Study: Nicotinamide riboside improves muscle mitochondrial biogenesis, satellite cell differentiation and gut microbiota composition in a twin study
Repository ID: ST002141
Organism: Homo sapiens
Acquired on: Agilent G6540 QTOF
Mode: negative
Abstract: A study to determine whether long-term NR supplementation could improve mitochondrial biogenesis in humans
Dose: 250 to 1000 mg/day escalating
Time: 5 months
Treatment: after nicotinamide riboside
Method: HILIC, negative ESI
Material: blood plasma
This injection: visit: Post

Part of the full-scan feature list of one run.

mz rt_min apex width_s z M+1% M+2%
556.995 2.87 1.2e3 11 - - -
626.999 2.87 1.1e3 9 - - -
674.998 2.87 1.1e3 17 - - -
342.989 2.88 1.5e3 17 - - -
502.994 2.88 1.4e3 42 - - -
530.997 2.88 1.4e3 26 - - -
562.997 2.88 1.3e3 51 - - -
296.996 2.88 1.2e3 35 - - -
292.987 2.88 1.2e3 15 - - -
652.997 2.88 1.1e3 27 - - -
520.995 2.89 1.4e3 19 - - -
551.000 2.89 1.2e3 7 - - -
518.994 2.89 1.2e3 32 - - -
516.990 2.89 1.2e3 6 - - -
552.999 2.89 1.1e3 15 - - -
560.998 2.89 1.1e3 24 - - -
500.990 2.90 1.3e3 7 - - -
412.989 2.90 1.2e3 13 - - -
422.996 2.91 1.4e3 17 - - -
396.996 2.91 1.4e3 13 - - -
378.998 2.91 1.3e3 13 - - -
727.003 2.91 1.2e3 55 - - -
320.995 2.91 1.0e3 23 - - -
364.995 2.91 1.0e3 23 - - -
842.999 2.91 9.9e2 12 - - -
394.988 2.92 1.3e3 9 - - -
532.993 2.92 1.3e3 19 - - -
476.992 2.92 1.2e3 24 - - -
770.996 2.92 1.2e3 13 - - -
442.992 2.92 1.1e3 12 - - -
656.996 2.92 1.0e3 18 - - -
312.991 2.93 1.4e3 17 - - -
716.998 2.93 1.2e3 21 - - -
558.993 2.93 1.2e3 4 - - -
627.001 2.93 1.1e3 17 - - -
288.996 2.93 1.0e3 10 - - -
684.999 2.93 1.0e3 24 - - -
304.989 2.94 1.4e3 9 - - -
478.996 2.94 1.3e3 50 - - -
398.998 2.94 1.3e3 18 - - -
316.992 2.94 1.2e3 17 - - -
550.991 2.94 1.2e3 2 - - -
692.998 2.94 1.2e3 18 - - -
765.003 2.94 1.2e3 65 - - -
250.990 2.94 1.1e3 4 - - -
668.998 2.94 1.1e3 26 - - -
594.992 2.94 1.1e3 10 - - -
681.004 2.94 1.0e3 11 - - -
709.002 2.94 1.0e3 13 - - -
568.999 2.95 1.5e3 29 - - -
370.996 2.95 1.5e3 13 - - -
580.995 2.95 1.5e3 23 - - -
638.997 2.95 1.2e3 37 - - -
645.002 2.95 1.1e3 14 - - -
661.001 2.95 1.1e3 18 - - -
402.997 2.95 1.0e3 6 - - -
368.990 2.96 1.6e3 20 - - -
632.996 2.96 1.2e3 23 - - -
714.997 2.96 1.1e3 9 - - -
593.001 2.96 1.0e3 17 - - -
248.961 2.97 1.6e3 12 - - -
436.994 2.97 1.4e3 12 - - -
510.996 2.97 1.1e3 19 - - -
324.991 2.98 1.6e3 9 - - -
226.991 2.98 1.5e3 5 - - -
566.997 2.98 1.4e3 17 - - -
500.996 2.98 1.3e3 9 - - -
230.988 2.98 1.3e3 28 - - -
729.001 2.98 1.3e3 83 - - -
412.997 2.98 1.3e3 4 - - -
562.993 2.98 1.2e3 4 - - -
841.004 2.98 1.1e3 19 - - -
242.990 2.98 1.0e3 21 - - -
452.995 2.99 1.6e3 15 - - -
424.991 2.99 1.6e3 20 - - -
550.997 2.99 1.5e3 13 - - -
470.994 2.99 1.4e3 21 - - -
428.992 2.99 1.3e3 19 - - -
524.997 2.99 1.3e3 9 - - -
465.000 2.99 1.3e3 7 - - -
622.996 2.99 1.2e3 16 - - -
646.999 2.99 1.2e3 62 - - -
410.993 2.99 1.1e3 25 - - -
853.002 2.99 1.1e3 18 - - -
809.009 2.99 1.1e3 4 - - -
238.995 2.99 1.0e3 22 - - -
522.995 3.00 1.4e3 17 - - -
444.992 3.00 1.4e3 16 - - -
402.993 3.00 1.3e3 8 - - -
259.001 3.00 1.3e3 12 - - -
180.987 3.00 1.2e3 9 - - -
772.996 3.00 1.1e3 9 - - -
348.993 3.00 1.1e3 13 - - -
334.992 3.00 1.1e3 13 - - -
492.991 3.01 1.1e3 9 - - -
352.990 3.01 1.1e3 10 - - -
547.000 3.01 1.1e3 15 - - -
571.003 3.01 1.0e3 6 - - -
544.994 3.02 1.4e3 35 - - -
706.997 3.02 1.3e3 24 - - -
340.995 3.02 1.2e3 11 - - -
708.997 3.02 1.1e3 10 - - -
274.991 3.02 1.1e3 17 - - -
280.984 3.02 1.0e3 7 - - -
711.002 3.02 1.0e3 26 - - -
460.998 3.02 1.0e3 5 - - -
324.994 3.03 1.5e3 9 - - -
376.992 3.03 1.4e3 12 - - -
322.993 3.03 1.3e3 6 - - -
663.000 3.03 1.1e3 15 - - -
600.995 3.03 1.1e3 5 - - -
384.992 3.04 1.4e3 13 - - -
434.996 3.04 1.4e3 12 - - -
508.993 3.04 1.3e3 43 - - -
396.989 3.04 1.3e3 9 - - -
520.990 3.04 1.3e3 4 - - -
464.996 3.04 1.2e3 10 - - -
404.995 3.04 1.2e3 6 - - -
438.991 3.04 1.2e3 12 - - -
580.997 3.04 1.1e3 12 - - -
460.990 3.04 1.1e3 6 - - -
598.993 3.04 1.1e3 9 - - -
448.996 3.04 1.0e3 13 - - -
482.994 3.05 1.4e3 32 - - -
344.985 3.05 1.4e3 9 - - -
540.992 3.05 1.4e3 45 - - -
578.999 3.05 1.3e3 26 - - -
624.998 3.05 1.3e3 66 - - -
354.996 3.05 1.2e3 11 - - -
595.002 3.05 1.2e3 14 - - -
330.987 3.05 1.1e3 4 - - -
786.993 3.05 1.0e3 15 - - -
606.994 3.06 1.4e3 10 - - -
256.986 3.06 1.4e3 15 - - -
481.000 3.06 1.2e3 6 - - -
572.989 3.06 1.0e3 2 - - -
825.000 3.06 1.0e3 14 - - -
366.991 3.06 1.0e3 10 - - -
723.000 3.06 1.0e3 32 - - -
608.994 3.06 9.9e2 12 - - -
380.995 3.07 1.3e3 19 - - -
346.993 3.07 1.3e3 27 - - -
338.997 3.07 1.3e3 13 - - -
480.993 3.07 1.1e3 10 - - -
510.991 3.07 1.1e3 19 - - -
552.990 3.07 1.1e3 6 - - -
921.003 3.07 1.0e3 10 - - -
376.988 3.08 1.3e3 6 - - -
584.998 3.08 1.2e3 24 - - -
588.996 3.08 1.1e3 12 - - -
562.991 3.08 1.1e3 17 - - -
392.987 3.08 1.0e3 12 - - -
496.995 3.08 1.0e3 13 - - -
713.004 3.08 9.9e2 12 - - -
244.987 3.09 1.6e3 4 - - -
619.000 3.09 1.3e3 19 - - -
342.988 3.09 1.2e3 7 - - -
500.990 3.09 1.2e3 9 - - -
629.001 3.09 1.2e3 7 - - -
542.990 3.09 1.2e3 6 - - -
648.997 3.09 1.2e3 11 - - -
737.001 3.09 1.1e3 9 - - -
382.995 3.09 1.1e3 16 - - -
558.999 3.09 1.1e3 14 - - -
718.997 3.09 1.1e3 8 - - -
631.000 3.09 1.0e3 10 - - -
298.996 3.10 1.3e3 8 - - -
436.997 3.10 1.3e3 4 - - -
688.999 3.10 1.2e3 27 - - -
574.999 3.10 1.1e3 18 - - -
795.005 3.10 1.1e3 10 - - -
751.003 3.10 1.0e3 7 - - -
484.995 3.11 1.6e3 15 - - -
526.996 3.11 1.3e3 14 - - -
715.004 3.11 1.2e3 6 - - -
697.004 3.11 1.2e3 6 - - -
426.988 3.11 1.2e3 15 - - -
538.993 3.11 1.2e3 14 - - -
676.994 3.11 1.1e3 9 - - -
452.995 3.11 1.1e3 3 - - -
671.003 3.11 1.0e3 7 - - -
839.007 3.11 9.9e2 29 - - -
434.992 3.12 1.4e3 8 - - -
604.995 3.12 1.3e3 7 - - -
292.988 3.12 1.2e3 9 - - -
250.995 3.12 1.1e3 10 - - -
476.987 3.12 1.1e3 6 - - -
524.995 3.12 1.1e3 6 - - -
726.992 3.12 1.1e3 4 - - -
729.000 3.12 1.0e3 8 - - -
522.995 3.13 1.6e3 7 - - -
460.995 3.13 1.1e3 8 - - -
455.003 3.13 1.0e3 4 - - -
448.990 3.14 1.2e3 4 - - -
564.999 3.14 1.0e3 4 - - -
1136.493 3.17 1.2e3 5 - - -
1306.418 3.17 1.2e3 5 - - -
1220.453 3.17 1.1e3 4 1 64 -
1054.531 3.19 1.6e3 5 1 43 -
1222.452 3.19 1.5e3 4 - - -
